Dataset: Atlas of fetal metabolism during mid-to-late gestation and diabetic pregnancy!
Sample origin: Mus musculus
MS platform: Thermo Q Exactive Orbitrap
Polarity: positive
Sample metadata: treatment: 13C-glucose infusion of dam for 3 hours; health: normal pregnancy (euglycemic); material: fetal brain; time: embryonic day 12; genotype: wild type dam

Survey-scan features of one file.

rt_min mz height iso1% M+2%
0.36 212.177 5.4e4 - -
0.36 210.185 5.6e3 - -
0.36 123.117 4.0e3 - -
0.47 104.074 4.0e3 - -
0.52 211.066 4.4e3 - -
0.52 294.132 4.3e3 - -
0.58 447.158 4.0e3 - -
0.64 426.162 5.2e3 - -
0.64 370.184 4.5e3 - -
0.64 100.039 3.6e3 - -
0.69 210.071 5.0e3 - -
0.69 81.017 4.7e3 - -
0.69 239.128 4.6e3 - -
0.75 212.174 5.3e4 - -
0.75 212.010 4.3e4 - -
0.75 258.205 5.0e3 - -
0.75 359.120 4.8e3 - -
0.75 218.110 4.4e3 - -
0.75 233.981 3.7e3 - -
0.81 452.392 4.5e3 - -
0.87 212.071 1.2e4 - -
0.87 201.184 4.6e3 - -
0.92 212.131 3.8e4 - -
0.92 194.153 6.7e3 - -
0.92 224.091 4.6e3 - -
0.98 257.061 5.8e3 - -
0.98 236.080 5.6e3 - -
0.98 112.050 4.9e3 - -
0.98 317.153 4.4e3 - -
0.98 185.128 4.1e3 - -
1.03 212.052 1.6e4 - -
1.03 166.049 6.0e3 - -
1.09 91.054 5.8e3 - -
1.09 104.074 5.1e3 - -
1.09 186.952 4.6e3 - -
1.09 135.080 3.8e3 - -
1.15 212.126 6.4e4 - -
1.15 104.043 5.8e3 - -
1.15 134.081 5.3e3 - -
1.15 253.146 4.5e3 - -
1.21 173.128 5.8e3 - -
1.21 290.033 4.7e3 - -
1.21 155.117 4.6e3 - -
1.21 240.135 4.5e3 - -
1.21 382.039 4.5e3 - -
1.21 223.168 4.1e3 - -
1.26 212.177 5.0e4 - -
1.31 212.060 9.1e4 - -
1.42 784.510 2.7e5 - -
1.42 973.584 2.5e5 - -
1.46 290.523 2.8e5 - -
1.46 87.399 2.7e5 - -
1.46 89.842 2.4e5 - -
1.46 87.175 2.2e5 - -
1.46 89.618 2.0e5 - -
1.46 625.516 1.9e5 - -
1.46 87.063 1.9e5 - -
1.51 900.559 2.3e5 - -
1.51 778.536 2.3e5 - -
1.51 325.320 2.1e5 - -
1.51 78.279 1.6e5 - -
1.56 279.231 2.7e5 - -
1.56 702.504 2.6e5 - -
1.56 78.503 2.3e5 - -
1.56 135.116 2.1e5 - -
1.56 362.985 2.0e5 - -
1.60 400.304 2.8e5 - -
1.60 416.227 2.8e5 - -
1.60 379.246 2.6e5 - -
1.60 93.070 2.6e5 - -
1.60 246.152 2.6e5 - -
1.60 359.314 2.5e5 - -
1.60 392.314 2.1e5 - -
1.60 364.340 2.0e5 - -
1.60 210.185 1.9e5 - -
1.60 240.231 1.8e5 - -
1.65 563.450 2.9e5 - -
1.65 141.127 2.8e5 - -
1.65 577.564 2.8e5 - -
1.65 193.122 2.5e5 - -
1.65 141.136 2.5e5 - -
1.65 422.346 2.0e5 - -
1.69 280.293 2.8e5 - -
1.69 105.070 2.8e5 - -
1.69 171.124 2.6e5 - -
1.69 384.294 2.6e5 - -
1.69 70.820 2.3e5 - -
1.69 359.252 2.2e5 - -
1.69 117.070 2.2e5 - -
1.69 324.236 2.1e5 - -
1.69 165.127 2.0e5 - -
1.69 86.059 1.5e5 - -
1.74 299.248 2.4e5 - -
1.74 526.290 2.3e5 - -
1.74 81.069 2.1e5 - -
1.74 181.122 2.0e5 - -
1.79 272.257 2.9e5 - -
1.79 119.085 2.6e5 - -
1.79 172.116 2.0e5 - -
1.79 329.315 2.0e5 - -
1.84 388.252 2.5e5 - -
1.84 343.258 2.3e5 - -
1.84 257.222 2.3e5 - -
1.84 169.122 1.5e5 - -
1.89 127.111 2.9e5 - -
1.89 838.551 2.1e5 - -
1.94 292.210 2.7e5 - -
1.94 186.112 2.5e5 - -
1.94 230.139 2.2e5 - -
1.94 172.102 1.4e5 - -
1.98 196.096 2.8e5 - -
1.98 219.112 2.5e5 - -
2.03 304.222 2.2e5 - -
2.03 143.126 1.7e5 - -
2.03 172.152 1.5e5 - -
2.08 124.087 2.3e5 - -
2.08 359.314 1.8e5 - -
2.13 313.320 2.6e5 - -
2.13 302.244 2.0e5 - -
2.13 282.209 1.6e5 - -
2.13 348.309 1.1e5 - -
2.13 467.383 1.0e5 - -
2.17 190.107 2.8e5 - -
2.17 381.296 1.9e5 - -
2.17 162.112 1.5e5 - -
2.17 125.071 8.6e4 - -
2.23 146.117 1.8e5 - -
2.23 192.123 1.7e5 - -
2.23 282.308 1.6e5 - -
2.23 261.180 1.1e5 - -
2.23 100.076 1.0e5 - -
2.23 172.096 9.0e4 - -
2.27 172.125 1.9e5 - -
2.27 192.231 1.3e5 - -
2.27 170.058 8.7e4 - -
2.27 280.390 5.5e4 - -
2.32 282.221 2.1e5 - -
2.32 120.055 1.8e5 - -
2.32 124.112 1.7e5 - -
2.32 188.059 1.3e5 - -
2.32 304.210 8.3e4 - -
2.32 386.344 8.1e4 - -
2.32 86.060 7.1e4 - -
2.32 248.148 5.8e4 - -
2.38 188.155 1.3e5 - -
2.38 154.122 1.0e5 - -
2.38 170.141 9.1e4 - -
2.38 314.145 7.9e4 - -
2.38 218.174 7.1e4 - -
2.43 240.143 1.4e5 - -
2.43 254.146 8.5e4 - -
2.43 272.294 8.1e4 - -
2.43 211.113 6.8e4 - -
2.43 579.366 6.1e4 - -
2.43 301.106 6.0e4 - -
2.48 223.117 1.7e5 - -
2.48 192.068 1.6e5 - -
2.48 400.242 1.1e5 - -
2.48 432.236 3.4e4 - -
2.48 170.123 3.2e4 - -
2.53 146.980 1.5e5 - -
2.53 404.325 1.2e5 - -
2.53 161.092 8.5e4 - -
2.53 188.136 7.9e4 - -
2.53 123.059 6.5e4 - -
2.53 170.125 5.8e4 - -
2.53 245.266 4.9e4 - -
2.53 204.068 3.6e4 - -
2.53 177.111 3.3e4 - -
2.58 262.023 1.2e5 - -
2.58 257.148 5.6e4 - -
2.58 150.058 5.4e4 - -
2.58 132.101 4.8e4 - -
2.58 183.101 3.8e4 - -
2.58 332.330 3.7e4 - -
2.64 188.197 8.4e4 - -
2.64 159.112 6.9e4 - -
2.64 123.070 6.2e4 - -
2.64 212.083 5.7e4 - -
2.64 233.185 5.2e4 - -
2.64 167.092 4.7e4 - -
2.64 154.049 4.7e4 - -
2.64 123.050 3.8e4 - -
2.69 244.262 2.8e5 - -
2.69 146.027 1.0e5 - -
2.69 259.128 7.9e4 - -
2.69 155.081 7.3e4 - -
2.69 212.061 6.5e4 - -
2.69 509.183 5.7e4 - -
2.69 189.124 5.6e4 - -
2.69 170.176 5.3e4 - -
2.69 212.104 4.3e4 - -
2.69 97.040 4.2e4 - -
2.69 310.175 3.5e4 - -
2.69 210.133 3.1e4 - -
2.74 234.133 1.1e5 - -
2.74 219.169 9.9e4 - -
2.74 170.142 6.3e4 - -
2.74 157.133 5.9e4 - -
2.74 304.299 5.7e4 - -
